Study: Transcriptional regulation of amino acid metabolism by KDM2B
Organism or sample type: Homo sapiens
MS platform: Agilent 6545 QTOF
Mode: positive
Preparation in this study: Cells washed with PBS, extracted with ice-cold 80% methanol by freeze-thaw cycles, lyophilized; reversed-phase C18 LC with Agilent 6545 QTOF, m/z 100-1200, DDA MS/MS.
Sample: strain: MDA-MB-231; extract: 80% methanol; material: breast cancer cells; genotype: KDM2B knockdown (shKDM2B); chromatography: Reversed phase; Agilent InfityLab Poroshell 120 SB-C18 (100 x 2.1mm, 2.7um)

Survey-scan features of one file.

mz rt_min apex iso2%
177.1119 8.07 1.6e5 -
848.3863 8.08 4.1e5 -
114.0663 8.09 3.2e5 -
258.1516 8.09 1.8e5 -
756.3937 8.10 1.9e5 -
368.1623 8.12 2.3e5 -
587.3109 8.12 1.7e5 -
346.1852 8.13 2.1e5 -
213.1115 8.13 1.5e5 -
266.1589 8.15 2.4e5 -
167.1064 8.15 1.7e5 -
607.3137 8.18 2.0e5 -
231.1220 8.18 1.7e5 -
481.2116 8.19 5.3e5 -
679.0366 8.19 3.9e5 -
599.3455 8.19 3.9e5 -
475.2387 8.19 2.9e5 -
416.2482 8.19 1.5e5 -
236.1125 8.20 8.6e5 -
257.1854 8.20 3.8e5 -
264.1439 8.20 3.0e5 -
166.9848 8.20 2.3e5 -
342.2376 8.22 3.0e5 -
364.2326 8.22 2.4e5 -
114.0914 8.23 2.7e5 -
349.1206 8.23 1.6e5 -
392.1609 8.25 6.7e5 -
529.2287 8.25 3.6e5 -
784.6641 8.25 2.0e5 -
218.1382 8.26 4.0e5 -
306.2271 8.26 2.4e5 -
905.2256 8.26 1.6e5 -
463.2768 8.26 1.5e5 -
451.2543 8.27 3.7e5 -
840.6383 8.27 1.6e5 -
181.9870 8.28 3.4e5 -
332.1698 8.28 2.7e5 -
360.2005 8.28 2.4e5 -
840.7796 8.28 2.1e5 -
490.2858 8.28 1.7e5 -
459.2785 8.29 5.8e5 -
226.1586 8.29 4.6e5 -
348.1933 8.29 2.4e5 -
520.3127 8.29 2.1e5 -
649.6177 8.29 1.6e5 -
471.2807 8.29 1.5e5 -
504.3369 8.31 3.2e5 -
320.2061 8.31 2.4e5 -
1037.4967 8.32 3.6e5 -
1037.2476 8.32 3.3e5 -
829.9999 8.32 3.1e5 -
830.3996 8.32 3.0e5 -
830.1994 8.32 2.9e5 -
182.1899 8.32 2.4e5 -
830.5992 8.32 2.3e5 -
559.5540 8.32 2.3e5 -
325.0849 8.32 1.7e5 -
745.4000 8.33 8.0e5 -
313.1544 8.33 6.2e5 -
571.2948 8.33 3.3e5 -
559.3032 8.33 2.6e5 -
700.3923 8.33 2.3e5 -
146.0599 8.33 1.8e5 -
546.3085 8.34 5.0e5 -
555.6456 8.35 3.2e5 -
176.1429 8.35 2.0e5 -
859.9199 8.35 1.8e5 -
332.3221 8.37 5.8e5 -
860.1695 8.37 2.1e5 -
512.6797 8.37 1.9e5 -
759.3718 8.38 2.3e5 -
446.7300 8.38 1.6e5 -
948.2119 8.39 9.8e5 -
947.9631 8.39 6.1e5 -
758.9711 8.39 5.8e5 -
758.7716 8.39 4.1e5 -
759.1729 8.39 4.1e5 -
438.2311 8.39 3.3e5 -
1037.9980 8.39 2.3e5 -
758.5732 8.39 2.1e5 -
466.2620 8.39 1.7e5 -
563.3151 8.39 1.6e5 -
585.6456 8.40 1.7e5 -
693.2957 8.41 2.2e5 -
544.9582 8.41 2.2e5 -
316.2271 8.41 1.5e5 -
684.7839 8.42 1.3e6 -
172.9766 8.42 5.4e5 -
774.1428 8.42 1.8e5 -
692.7819 8.42 1.6e5 -
276.1434 8.44 6.9e5 -
673.6938 8.44 1.7e5 -
460.1200 8.45 2.3e5 -
204.1226 8.46 1.5e6 -
304.1749 8.46 7.4e5 -
290.1956 8.46 5.0e5 -
192.1226 8.46 3.6e5 -
316.1747 8.46 1.7e5 -
657.7298 8.47 1.4e6 -
549.7796 8.47 2.6e5 -
549.5288 8.47 2.2e5 -
139.1114 8.47 1.6e5 -
732.3700 8.47 1.5e5 -
331.9876 8.48 8.3e5 -
493.8003 8.48 4.6e5 -
493.5480 8.48 4.3e5 -
203.1275 8.48 2.3e5 -
292.1749 8.48 2.2e5 -
201.1116 8.48 2.0e5 -
249.2426 8.51 5.4e5 -
128.1069 8.52 5.8e5 -
332.6570 8.52 2.2e5 -
276.1803 8.54 3.3e5 -
109.1014 8.56 7.0e5 -
114.0663 8.58 2.8e5 -
359.2281 8.59 1.6e6 -
549.3124 8.59 1.9e5 -
332.2057 8.60 4.7e5 -
575.1286 8.60 4.3e5 15
177.9802 8.60 2.2e5 -
406.2423 8.60 2.0e5 -
434.2747 8.60 1.9e5 -
249.7444 8.60 1.6e5 -
249.4937 8.61 3.8e5 -
360.2377 8.61 3.0e5 -
471.2809 8.64 5.4e5 6
113.0961 8.64 2.0e5 -
530.2633 8.65 2.6e5 -
794.8897 8.65 2.1e5 -
374.2165 8.65 1.8e5 -
549.9117 8.66 5.2e5 -
550.1127 8.66 4.5e5 -
687.1386 8.66 4.3e5 -
503.3048 8.66 4.2e5 -
549.7121 8.66 3.8e5 -
686.8866 8.66 3.1e5 -
458.4279 8.66 3.1e5 -
127.0389 8.66 2.5e5 -
550.3143 8.66 2.4e5 -
458.2603 8.66 2.0e5 -
548.3639 8.66 2.0e5 -
564.3394 8.66 1.7e5 -
299.6252 8.66 1.6e5 -
915.5159 8.66 1.6e5 -
190.1070 8.67 2.8e5 -
160.0053 8.67 2.6e5 -
155.0700 8.67 2.5e5 -
652.3119 8.67 1.8e5 -
232.1536 8.69 3.4e5 -
336.2010 8.70 2.3e5 -
350.2064 8.71 6.1e5 -
238.1068 8.73 8.9e5 -
761.1943 8.73 6.6e5 17
382.0974 8.73 6.1e5 -
595.5505 8.73 3.7e5 -
330.1906 8.73 2.1e5 -
274.2004 8.75 7.3e5 -
246.1693 8.75 7.2e5 -
595.8021 8.75 4.3e5 -
793.7327 8.75 2.7e5 -
229.1426 8.76 2.2e5 -
215.1272 8.76 1.5e5 -
276.1433 8.77 5.0e5 -
481.1740 8.77 2.8e5 -
366.1756 8.78 3.6e5 -
157.1333 8.78 2.4e5 -
320.1700 8.79 1.5e5 -
659.6541 8.81 5.1e5 -
143.1064 8.81 2.8e5 -
380.1630 8.83 1.5e6 -
97.0651 8.83 2.9e5 -
272.1311 8.84 6.7e5 -
174.1273 8.84 4.0e5 -
826.6474 8.84 2.7e5 -
826.3942 8.84 2.6e5 -
826.1459 8.84 1.6e5 -
390.2109 8.86 2.0e5 -
409.1425 8.86 1.9e5 31
418.2429 8.86 1.6e5 -
467.0472 8.89 1.8e5 -
583.5592 8.90 7.5e5 -
284.6647 8.90 7.1e5 -
583.3086 8.90 5.7e5 -
366.2020 8.90 5.2e5 4
777.4082 8.90 4.7e5 -
272.0332 8.90 3.0e5 -
584.0582 8.90 2.5e5 -
240.0072 8.90 2.4e5 -
460.1199 8.90 2.3e5 -
568.3243 8.90 1.8e5 -
381.0996 8.91 1.8e5 -
726.9121 8.92 1.6e5 -
101.0600 8.94 1.6e5 -
86.0605 8.95 2.5e5 -
830.4421 8.96 7.1e5 -
907.4908 8.96 1.8e5 -
258.1692 8.97 5.1e5 -
259.2378 8.97 2.3e5 -
660.0318 8.97 2.2e5 -
213.1115 8.97 1.6e5 -
276.1259 8.98 6.1e5 -
799.7370 8.98 2.8e5 -
303.2266 8.98 2.7e5 -
547.3321 8.98 2.1e5 -
205.0029 9.00 4.1e5 -
182.0232 9.00 4.0e5 -
376.2246 9.00 3.1e5 -
644.7968 9.00 2.2e5 -
167.0225 9.01 2.5e5 -
481.2115 9.02 5.7e5 -
172.9765 9.02 5.6e5 -
336.2009 9.02 3.3e5 -
274.1639 9.02 2.5e5 -
346.2218 9.02 1.9e5 -
107.0525 9.03 3.9e5 -
364.2326 9.03 3.0e5 -
121.0679 9.03 2.3e5 -
774.6360 9.03 2.2e5 -
838.6791 9.03 1.5e5 -
474.7446 9.04 5.2e5 -
175.9849 9.04 4.8e5 -
838.4272 9.04 1.8e5 -
774.3848 9.04 1.5e5 -
290.1592 9.06 2.3e5 -
276.1800 9.06 1.7e5 -
334.1854 9.07 4.9e5 -
362.2168 9.07 4.0e5 -
204.1015 9.08 3.2e5 -
94.0654 9.08 1.6e5 -
369.2334 9.08 1.5e5 -
381.1104 9.10 6.9e5 -
466.5730 9.10 2.2e5 -
699.3562 9.10 1.9e5 -
324.2011 9.10 1.6e5 -
360.2002 9.10 1.5e5 -
291.1155 9.11 1.6e6 4
575.1289 9.13 6.6e5 -
352.2320 9.14 3.0e5 -
257.0913 9.14 2.3e5 -
236.1488 9.14 1.8e5 -
722.8372 9.14 1.5e5 -
618.2559 9.15 2.3e5 -
294.9190 9.15 1.9e5 -
692.9839 9.15 1.5e5 -
189.1287 9.16 8.9e5 -
94.0416 9.16 2.8e5 -
155.1062 9.16 2.6e5 -
810.1573 9.16 2.5e5 -
209.2006 9.16 2.2e5 -
809.9049 9.16 1.7e5 -
190.1796 9.17 1.1e6 -
278.1935 9.17 1.0e6 -
276.0651 9.17 7.4e5 -
107.0857 9.17 6.9e5 -
233.1904 9.17 5.8e5 -
245.0466 9.17 5.8e5 -
81.0703 9.17 5.6e5 -
277.1967 9.17 5.1e5 -
261.1004 9.17 4.3e5 -
229.0740 9.17 3.3e5 -
248.2020 9.17 2.2e5 -
360.2375 9.17 2.2e5 -
388.2318 9.17 2.1e5 -
250.1277 9.17 2.1e5 -
188.1325 9.17 1.8e5 -
648.7262 9.17 1.5e5 -
344.2538 9.20 4.3e5 -
582.6539 9.20 3.0e5 -
743.1339 9.20 1.7e5 -
215.0696 9.21 5.5e5 -
790.3817 9.21 1.8e5 -
790.1287 9.21 1.7e5 -
897.4815 9.21 1.5e5 -
515.1680 9.22 9.3e5 -
1080.0570 9.22 2.0e5 -
562.4993 9.23 1.5e6 -
562.0986 9.23 1.3e6 -
702.3693 9.23 1.2e6 -
562.6996 9.23 1.0e6 -
936.1573 9.23 5.1e5 -
468.7494 9.23 2.7e5 -
562.8991 9.24 3.0e5 -
426.1688 9.25 7.6e5 -
809.0787 9.25 5.6e5 -
303.2266 9.25 2.5e5 -
453.3432 9.25 2.4e5 -
468.5825 9.25 2.1e5 -
769.0318 9.25 1.8e5 -
403.0919 9.25 1.7e5 -
440.1483 9.25 1.6e5 -
381.6010 9.27 1.1e6 -
398.1373 9.27 3.7e5 -
313.2082 9.28 1.1e6 -
321.5981 9.28 5.6e5 -
304.6953 9.28 2.5e5 -
229.1903 9.28 1.8e5 -
382.5992 9.28 1.7e5 -
591.3577 9.28 1.6e5 -
410.1370 9.28 1.6e5 -
745.7129 9.29 5.2e5 -
160.0053 9.29 2.9e5 -
355.0624 9.29 2.3e5 -
360.2373 9.29 1.7e5 -
173.1170 9.29 1.6e5 -
262.2002 9.30 3.1e5 -
729.3535 9.30 1.8e5 -
781.4428 9.30 1.5e5 -
103.0756 9.31 9.6e5 -
222.2055 9.31 2.8e5 -
642.1882 9.33 1.5e6 10
200.1835 9.34 3.2e5 -
290.5969 9.34 1.5e5 -
133.1009 9.35 1.1e6 -
408.1948 9.36 1.8e5 -
515.1679 9.37 1.1e6 -
181.0379 9.37 4.3e5 -
312.1253 9.38 1.6e5 -
299.1480 9.40 5.6e5 -
316.1749 9.40 4.3e5 -
288.1949 9.40 2.9e5 -
356.1148 9.40 2.7e5 -
438.0536 9.40 1.9e5 -
360.2003 9.40 1.8e5 -
160.0424 9.41 3.2e5 -
344.2064 9.41 2.8e5 -
204.1047 9.41 1.9e5 -
481.1742 9.42 3.6e5 -
228.1590 9.43 3.2e5 -
503.2674 9.43 3.1e5 -
273.2168 9.43 1.5e5 -
133.0793 9.44 1.3e6 -
632.5695 9.44 9.5e5 -
632.3187 9.44 5.9e5 -
366.2021 9.45 9.7e5 -
842.7546 9.45 4.3e5 -
202.1434 9.45 4.0e5 -
247.2006 9.45 2.7e5 -
184.1330 9.45 2.6e5 -
318.1905 9.47 6.5e5 -
169.1332 9.47 4.4e5 -
114.0550 9.47 3.0e5 -
322.0996 9.47 2.2e5 -
288.1795 9.48 2.8e5 -
86.0969 9.48 2.5e5 -
1053.5451 9.48 1.8e5 -
390.2474 9.48 1.7e5 -
182.9849 9.48 1.6e5 -
213.1594 9.48 1.6e5 -
495.2807 9.48 1.5e5 -
234.1329 9.48 1.5e5 -
280.1747 9.49 5.5e5 -
245.1378 9.49 4.4e5 -
111.0805 9.49 2.0e5 -
114.0914 9.50 3.2e5 -
160.0053 9.50 2.9e5 -
227.1270 9.50 2.4e5 -
262.2005 9.50 2.3e5 -
316.2109 9.50 2.2e5 -
139.1114 9.50 1.6e5 -
135.0802 9.51 7.1e5 -
251.1848 9.51 2.4e5 -
331.1078 9.51 2.0e5 -
296.6101 9.51 1.7e5 -
693.6553 9.51 1.5e5 -
611.2733 9.53 1.1e6 -
285.2659 9.54 3.4e5 -
326.7088 9.54 3.0e5 -
335.2225 9.55 1.6e6 -
652.4113 9.55 5.8e5 8
443.4076 9.55 2.2e5 -
216.1956 9.55 1.5e5 -
295.9412 9.56 7.4e5 -
107.0704 9.56 5.0e5 -
252.1973 9.56 3.5e5 -
883.2835 9.56 3.3e5 -
1103.8496 9.56 2.9e5 -
1103.5980 9.56 2.8e5 -
883.4827 9.56 2.7e5 -
883.0808 9.56 2.2e5 -
711.3891 9.56 2.2e5 -
883.6816 9.56 2.2e5 -
292.1749 9.56 2.0e5 -
358.2212 9.56 1.7e5 -
528.2867 9.56 1.6e5 -
208.1903 9.57 1.5e6 -
180.1592 9.57 1.2e6 -
375.0980 9.57 1.1e6 3
160.0424 9.57 5.7e5 -
398.1733 9.57 4.8e5 -
101.0964 9.57 4.1e5 -
705.2254 9.57 1.9e5 -
438.0529 9.57 1.8e5 -
437.0688 9.57 1.8e5 -
426.1690 9.57 1.8e5 -
582.0651 9.58 5.8e5 -
325.1209 9.58 2.4e5 -
486.1349 9.58 2.1e5 -
582.5645 9.58 1.8e5 -
335.1047 9.60 4.8e5 -
775.4135 9.60 4.2e5 -
